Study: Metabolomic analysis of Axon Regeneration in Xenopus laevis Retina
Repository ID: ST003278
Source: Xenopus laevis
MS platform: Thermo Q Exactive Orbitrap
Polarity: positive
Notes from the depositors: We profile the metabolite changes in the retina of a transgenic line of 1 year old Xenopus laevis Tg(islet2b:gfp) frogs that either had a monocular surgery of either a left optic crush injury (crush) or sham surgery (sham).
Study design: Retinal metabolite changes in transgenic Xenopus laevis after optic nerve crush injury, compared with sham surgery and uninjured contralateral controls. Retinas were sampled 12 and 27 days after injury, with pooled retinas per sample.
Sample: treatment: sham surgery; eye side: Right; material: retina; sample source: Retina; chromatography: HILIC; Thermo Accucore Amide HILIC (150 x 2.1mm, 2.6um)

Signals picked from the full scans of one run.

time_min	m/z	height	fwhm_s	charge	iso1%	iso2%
2.47	713.4421	1.8e5	7	-	-	-
2.47	498.3981	1.8e5	6	-	-	-
2.47	506.3229	1.8e5	5	-	-	-
2.47	439.2207	1.8e5	5	-	-	-
2.47	556.4400	1.7e5	5	-	-	-
2.47	424.3618	1.7e5	5	-	-	-
2.47	222.1693	1.7e5	7	-	-	-
2.47	440.3566	1.6e5	5	-	-	-
2.47	454.3724	1.6e5	5	-	-	-
2.47	280.1898	1.6e5	5	-	-	-
2.47	796.5387	1.6e5	5	-	-	-
2.47	703.3768	1.6e5	6	-	-	-
2.47	276.2677	1.6e5	5	-	-	-
2.47	594.2954	1.6e5	4	-	-	-
2.47	789.2788	1.6e5	5	-	-	-
2.47	720.3542	1.5e5	5	-	-	-
2.47	529.2697	1.5e5	6	-	-	-
2.47	174.1484	1.5e5	5	-	-	-
2.47	200.2367	1.5e5	4	-	-	-
2.47	283.1741	1.5e5	8	-	-	-
2.47	382.4393	1.5e5	6	-	-	-
2.47	410.3462	1.5e5	5	-	-	-
2.47	740.4608	1.4e5	4	-	-	-
2.47	428.3355	1.4e5	7	-	-	-
2.47	669.4153	1.4e5	5	-	-	-
2.47	632.4931	1.4e5	4	-	-	-
2.47	702.5334	1.4e5	6	-	-	-
2.47	123.0552	1.4e5	7	-	-	-
2.49	119.1178	2.4e5	3	-	-	-
2.49	121.9742	2.0e5	5	-	-	-
2.49	272.2937	1.8e5	4	-	-	-
2.59	146.1171	7.6e5	4	-	-	-
2.65	338.2596	1.5e6	3	1	22	28
2.65	453.2080	1.5e6	3	-	-	-
2.65	277.1040	1.5e6	3	-	-	-
2.65	393.2081	1.5e6	4	1	15	-
2.65	271.2736	1.5e6	3	-	-	-
2.65	91.0544	1.4e6	3	-	-	-
2.65	553.3119	1.4e6	3	1	23	-
2.65	493.3119	1.4e6	4	-	-	-
2.65	130.1588	1.4e6	4	-	-	-
2.65	522.3176	1.4e6	4	1	27	25
2.65	388.3923	1.4e6	4	1	27	-
2.65	111.0917	1.3e6	4	-	-	-
2.65	520.3311	1.3e6	4	1	32	-
2.65	641.3642	1.3e6	3	1	37	-
2.65	190.0857	1.3e6	5	-	-	-
2.65	198.0971	1.3e6	3	-	-	-
2.65	212.1486	1.3e6	4	-	-	-
2.65	336.2361	1.3e6	3	-	-	-
2.65	154.0719	1.3e6	4	-	-	-
2.65	119.1178	1.2e6	5	-	-	-
2.65	195.1487	1.2e6	3	-	-	-
2.65	251.1845	1.2e6	4	-	-	-
2.65	654.3957	1.2e6	4	1	31	27
2.65	587.2730	1.2e6	3	1	21	-
2.65	444.3305	1.2e6	3	-	-	-
2.65	153.1382	1.2e6	3	-	-	-
2.65	342.3356	1.2e6	3	-	-	-
2.65	288.2886	1.2e6	3	1	21	-
2.65	631.2988	1.2e6	5	1	37	-
2.65	331.2080	1.2e6	4	-	-	-
2.65	330.3145	1.2e6	3	-	-	-
2.65	233.0779	1.1e6	4	-	-	-
2.65	160.1328	1.1e6	5	-	-	-
2.65	208.1174	1.1e6	3	-	-	-
2.65	437.2343	1.1e6	4	1	4	-
2.65	196.2054	1.1e6	4	-	-	-
2.65	239.1481	1.1e6	4	-	-	-
2.65	182.1899	1.1e6	4	-	-	-
2.65	132.0029	1.1e6	4	-	-	-
2.65	127.1228	1.0e6	3	-	-	-
2.65	685.3903	1.0e6	3	-	-	-
2.65	698.4219	1.0e6	4	1	35	27
2.65	371.0910	1.0e6	4	-	-	-
2.65	449.2857	1.0e6	3	-	-	-
2.65	328.2318	9.9e5	4	-	-	-
2.65	537.3380	9.9e5	4	1	28	-
2.65	527.2728	9.8e5	4	-	-	-
2.65	228.2315	9.8e5	3	-	-	-
2.65	258.2782	9.8e5	3	-	-	-
2.65	509.2861	9.7e5	5	-	-	-
2.65	121.9743	9.7e5	4	-	-	-
2.65	308.2422	9.7e5	4	-	-	-
2.65	158.1535	9.6e5	3	-	-	-
2.65	272.2938	9.5e5	4	-	-	-
2.65	178.0718	9.5e5	3	-	-	-
2.65	330.1988	9.4e5	3	-	-	-
2.65	708.4870	9.3e5	4	1	63	-
2.65	564.3570	9.3e5	4	-	-	-
2.65	497.2341	9.1e5	5	-	-	-
2.65	215.1248	9.0e5	3	-	-	-
2.65	543.2468	9.0e5	5	-	-	-
2.65	675.3249	8.7e5	5	-	-	-
2.65	313.1975	8.6e5	3	-	-	-
2.65	599.3883	8.4e5	5	1	37	-
2.65	123.0790	8.3e5	4	-	-	-
2.65	114.1277	8.2e5	4	-	-	-
2.65	220.0897	8.0e5	5	-	-	-
2.65	200.2367	8.0e5	3	-	-	-
2.65	421.3158	8.0e5	4	-	-	-
2.65	481.2602	7.9e5	4	-	-	-
2.65	387.0858	7.9e5	3	-	-	-
2.65	478.2914	7.8e5	4	-	-	-
2.65	240.1798	7.6e5	4	-	-	-
2.65	155.1174	7.5e5	3	-	-	-
2.65	159.0273	7.5e5	4	-	-	-
2.65	155.1441	7.4e5	5	-	-	-
2.65	374.2611	7.4e5	3	-	-	-
2.65	571.2991	7.3e5	4	-	-	-
2.65	146.0184	7.1e5	3	-	-	-
2.65	280.2991	7.1e5	5	-	-	-
2.65	581.3640	6.8e5	4	-	-	-
2.65	111.0553	6.8e5	5	-	-	-
2.65	71.0820	6.6e5	4	-	-	-
2.65	405.0519	6.5e5	3	-	-	-
2.65	186.1847	6.5e5	4	-	-	-
2.65	836.5196	6.4e5	4	1	59	-
2.65	460.2675	6.4e5	5	-	-	-
2.65	414.3352	6.3e5	4	-	-	-
2.65	615.3250	6.2e5	4	-	-	-
2.65	719.3514	6.1e5	5	1	36	-
2.65	393.2846	6.1e5	4	-	-	-
2.65	541.2605	6.1e5	3	-	-	-
2.65	742.4482	6.0e5	4	1	47	-
2.65	174.1485	5.9e5	9	-	-	-
2.65	328.3198	5.9e5	5	-	-	-
2.65	119.0853	5.9e5	6	-	-	-
2.65	483.2467	5.9e5	3	-	-	-
2.65	465.2600	5.8e5	6	-	-	-
2.65	729.4162	5.7e5	5	-	-	-
2.65	608.3829	5.6e5	4	-	-	-
2.65	495.0887	5.4e5	5	-	-	-
2.65	372.2578	5.3e5	4	-	-	-
2.65	175.0012	5.3e5	4	-	-	-
2.65	230.2471	5.3e5	5	-	-	-
2.65	372.2419	5.2e5	4	-	-	-
2.65	193.1331	5.1e5	7	-	-	-
2.65	376.3561	5.1e5	3	-	-	-
2.65	525.2863	5.0e5	4	-	-	-
2.65	155.1538	5.0e5	5	-	-	-
2.65	625.3899	5.0e5	4	1	53	-
2.65	81.0452	5.0e5	3	-	-	-
2.65	482.4034	4.9e5	4	-	-	-
2.65	752.5131	4.9e5	4	-	-	-
2.65	268.2108	4.8e5	3	-	-	-
2.65	173.0780	4.8e5	6	-	-	-
2.65	434.2655	4.7e5	7	-	-	-
2.65	786.4744	4.7e5	4	-	-	-
2.65	141.1019	4.7e5	7	-	-	-
2.65	342.2626	4.6e5	4	-	-	-
2.65	69.0453	4.5e5	3	-	-	-
2.65	400.3046	4.4e5	4	-	-	-
2.65	652.4093	4.4e5	4	-	-	-
2.65	90.9769	4.4e5	3	-	-	-
2.65	362.3040	4.4e5	7	-	-	-
2.65	91.0536	4.4e5	4	-	-	-
2.65	177.0653	4.4e5	5	-	-	-
2.65	148.0964	4.3e5	7	-	-	-
2.65	277.0771	4.3e5	8	-	-	-
2.65	283.1742	4.3e5	6	-	-	-
2.65	511.0838	4.2e5	8	-	-	-
2.65	585.2863	4.2e5	5	-	-	-
2.65	443.3328	4.2e5	7	-	-	-
2.65	659.3509	4.1e5	4	-	-	-
2.65	333.3289	4.0e5	7	-	-	-
2.65	296.2423	4.0e5	5	-	-	-
2.65	95.0606	4.0e5	4	-	-	-
2.65	479.0941	4.0e5	6	-	-	-
2.65	512.4139	4.0e5	4	-	-	-
2.65	536.6110	3.9e5	5	-	-	-
2.65	428.2569	3.9e5	4	-	-	-
2.65	222.1694	3.8e5	5	-	-	-
2.65	286.3094	3.6e5	5	-	-	-
2.65	252.1432	3.6e5	4	-	-	-
2.65	614.4820	3.6e5	4	-	-	-
2.65	334.2860	3.5e5	4	-	-	-
2.65	468.3882	3.5e5	6	-	-	-
2.65	276.2680	3.4e5	7	-	-	-
2.65	796.5392	3.3e5	4	-	-	-
2.65	526.4296	3.3e5	4	-	-	-
2.65	696.4352	3.3e5	4	-	-	-
2.65	570.4555	3.3e5	4	-	-	-
2.65	213.2319	3.2e5	4	-	-	-
2.65	286.2728	3.2e5	6	-	-	-
2.65	416.2840	3.2e5	4	-	-	-
2.65	362.2465	3.2e5	4	-	-	-
2.65	200.0537	3.2e5	4	-	-	-
2.65	576.4310	3.2e5	4	-	-	-
2.65	472.3618	3.1e5	5	-	-	-
2.65	97.0763	3.1e5	5	-	-	-
2.65	449.3473	3.1e5	5	-	-	-
2.65	101.1075	3.1e5	4	-	-	-
2.65	438.3775	3.0e5	6	-	-	-
2.65	629.3125	2.9e5	6	-	-	-
2.65	669.4162	2.9e5	4	1	16	-
2.65	556.4402	2.8e5	4	-	-	-
2.65	115.1230	2.8e5	4	-	-	-
2.65	394.3514	2.8e5	6	-	-	-
2.65	212.2003	2.7e5	8	-	-	-
